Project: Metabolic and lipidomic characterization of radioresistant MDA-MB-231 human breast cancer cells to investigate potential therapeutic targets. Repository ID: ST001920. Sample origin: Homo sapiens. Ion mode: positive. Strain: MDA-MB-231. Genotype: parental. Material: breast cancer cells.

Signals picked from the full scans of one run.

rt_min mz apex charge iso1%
0.41 719.5 2.2e4 - -
0.41 832.0 1.9e4 - -
0.41 480.6 1.9e4 - -
0.41 750.5 1.7e4 - -
0.41 826.7 1.6e4 - -
0.41 638.6 1.5e4 - -
0.41 625.2 2.3e4 - -
0.41 615.1 2.1e4 - -
0.41 703.5 2.0e4 - -
0.41 640.7 1.8e4 - -
0.41 1042.5 1.6e4 - -
0.41 533.2 1.6e4 - -
0.41 744.5 1.5e4 - -
0.41 564.1 2.5e4 - -
0.41 834.2 2.3e4 - -
0.41 566.8 1.7e4 - -
0.41 1054.9 1.7e4 - -
0.41 754.5 1.6e4 - -
0.41 746.6 2.7e4 1 56
0.41 704.0 1.9e4 - -
0.41 1038.4 1.7e4 - -
0.41 1168.2 1.7e4 - -
0.41 826.2 1.5e4 - -
0.41 817.3 2.6e4 - -
0.41 508.8 1.9e4 - -
0.41 1045.5 1.7e4 - -
0.41 829.7 1.7e4 - -
0.41 744.5 1.6e4 - -
0.42 895.5 2.3e4 - -
0.42 1041.5 2.1e4 - -
0.42 774.3 2.1e4 - -
0.42 615.3 1.8e4 - -
0.42 742.4 1.5e4 - -
0.42 774.9 2.3e4 - -
0.42 624.4 2.2e4 - -
0.42 790.6 2.2e4 - -
0.42 775.0 2.2e4 - -
0.42 623.1 2.1e4 - -
0.42 895.8 2.1e4 - -
0.42 985.1 2.0e4 - -
0.42 630.0 1.7e4 - -
0.42 748.6 1.7e4 1 73
0.42 721.3 2.5e4 - -
0.42 895.1 2.3e4 - -
0.42 721.2 2.1e4 - -
0.42 576.0 1.7e4 - -
0.42 719.8 1.7e4 - -
0.42 1014.9 1.6e4 1 71
0.42 480.8 1.5e4 - -
0.42 985.4 2.3e4 1 73
0.42 537.2 1.9e4 - -
0.42 1044.5 1.7e4 - -
0.42 1069.5 1.6e4 - -
0.42 606.7 1.6e4 - -
0.42 773.6 1.6e4 - -
0.42 748.1 1.5e4 - -
0.42 733.5 3.0e4 - -
0.42 759.7 2.1e4 - -
0.42 984.8 1.6e4 - -
0.42 1056.3 1.6e4 - -
0.43 799.8 2.7e4 - -
0.43 608.2 2.4e4 - -
0.43 565.3 1.6e4 - -
0.43 625.9 1.8e4 - -
0.43 825.3 1.7e4 - -
0.43 1130.7 1.6e4 - -
0.43 1043.4 1.5e4 - -
0.43 782.7 3.0e4 1 47
0.43 762.2 2.7e4 - -
0.43 823.9 1.6e4 - -
0.43 1009.8 2.3e4 - -
0.43 794.5 1.9e4 - -
0.43 778.5 1.7e4 - -
0.43 943.9 1.6e4 - -
0.43 642.7 1.5e4 - -
0.43 1036.9 2.8e4 - -
0.43 817.6 2.3e4 - -
0.43 785.1 2.3e4 - -
0.43 812.6 2.0e4 - -
0.43 522.7 1.8e4 - -
0.43 614.1 1.5e4 - -
0.44 1169.2 1.9e4 - -
0.44 798.0 1.7e4 - -
0.44 639.2 1.7e4 - -
0.44 811.9 2.3e4 - -
0.44 576.8 2.3e4 - -
0.44 1013.8 2.1e4 - -
0.44 606.9 1.8e4 - -
0.44 614.6 1.8e4 - -
0.44 806.6 1.6e4 - -
0.44 592.6 2.8e4 - -
0.44 1008.3 1.6e4 - -
0.44 609.5 2.7e4 - -
0.44 626.9 2.2e4 - -
0.44 832.3 1.8e4 - -
0.44 596.1 1.7e4 - -
0.44 685.1 1.7e4 - -
0.44 627.5 1.6e4 - -
0.44 626.9 2.4e4 - -
0.44 684.1 2.1e4 - -
0.44 776.2 2.0e4 - -
0.44 833.0 1.9e4 - -
0.44 768.8 1.5e4 - -
0.45 816.5 2.7e4 - -
0.45 627.5 1.8e4 - -
0.45 621.1 1.6e4 - -
0.45 772.6 1.9e4 - -
0.45 797.1 1.9e4 - -
0.45 504.6 1.9e4 - -
0.45 823.9 1.8e4 - -
0.45 812.9 1.7e4 - -
0.45 642.3 1.7e4 - -
0.45 986.1 1.6e4 - -
0.45 759.6 2.4e4 - -
0.45 1032.9 2.3e4 - -
0.45 831.4 2.2e4 - -
0.45 613.1 1.8e4 - -
0.45 1052.7 1.6e4 - -
0.45 830.9 1.5e4 - -
0.45 896.0 2.3e4 - -
0.45 584.8 1.7e4 - -
0.45 752.5 1.6e4 - -
0.45 641.9 1.5e4 - -
0.45 590.7 2.1e4 - -
0.45 747.5 1.7e4 - -
0.46 733.5 3.1e4 - -
0.46 532.2 2.9e4 - -
0.46 625.2 2.3e4 - -
0.46 579.6 2.0e4 - -
0.46 756.5 1.8e4 - -
0.46 677.2 1.7e4 - -
0.46 1069.3 1.5e4 1 91
0.46 734.6 3.0e4 - -
0.46 1034.3 2.2e4 - -
0.46 805.7 2.1e4 - -
0.46 747.5 1.9e4 - -
0.46 721.5 2.4e4 - -
0.46 592.3 2.1e4 - -
0.46 811.5 2.0e4 - -
0.46 704.4 2.0e4 - -
0.46 576.3 2.0e4 - -
0.46 835.5 1.9e4 - -
0.46 1056.0 1.8e4 - -
0.46 640.1 1.7e4 - -
0.46 687.9 1.7e4 - -
0.46 644.3 1.5e4 - -
0.46 762.5 2.5e4 - -
0.46 625.3 1.9e4 - -
0.46 1072.3 1.7e4 1 89
0.46 1033.5 1.6e4 - -
0.47 508.7 2.8e4 - -
0.47 784.2 2.7e4 - -
0.47 609.5 2.4e4 - -
0.47 796.6 1.7e4 - -
0.47 1014.7 1.7e4 - -
0.47 775.9 1.6e4 - -
0.47 620.4 1.5e4 - -
0.47 718.5 2.1e4 - -
0.47 768.2 2.0e4 - -
0.47 693.3 1.7e4 - -
0.47 1000.3 1.6e4 - -
0.47 630.3 1.6e4 - -
0.47 585.2 2.3e4 - -
0.47 832.8 2.2e4 - -
0.47 687.4 1.9e4 - -
0.47 824.2 1.8e4 - -
0.47 706.7 1.8e4 - -
0.47 986.2 1.8e4 - -
0.47 537.3 1.7e4 - -
0.47 983.4 1.6e4 1 95
0.47 625.6 1.6e4 - -
0.47 578.2 2.5e4 - -
0.47 1071.7 1.6e4 - -
0.47 533.2 1.5e4 - -
0.48 1034.5 2.3e4 - -
0.48 576.6 2.3e4 - -
0.48 746.9 2.2e4 - -
0.48 562.7 2.2e4 - -
0.48 822.2 2.1e4 - -
0.48 778.2 1.7e4 - -
0.48 1059.7 1.6e4 1 61
0.48 757.7 1.5e4 - -
0.48 814.9 2.6e4 - -
0.48 810.6 2.4e4 - -
0.48 607.8 2.3e4 - -
0.48 783.9 2.2e4 - -
0.48 775.0 1.8e4 - -
0.48 719.4 1.8e4 - -
0.48 813.4 1.5e4 - -
0.48 595.9 2.4e4 - -
0.48 616.9 2.0e4 - -
0.48 777.0 1.7e4 - -
0.48 623.1 1.9e4 - -
0.48 1043.9 1.8e4 - -
0.48 805.9 1.8e4 - -
0.48 794.7 1.6e4 - -
0.48 615.9 1.9e4 - -
0.48 597.9 1.8e4 - -
0.48 776.6 1.7e4 - -
0.48 1054.7 1.5e4 - -
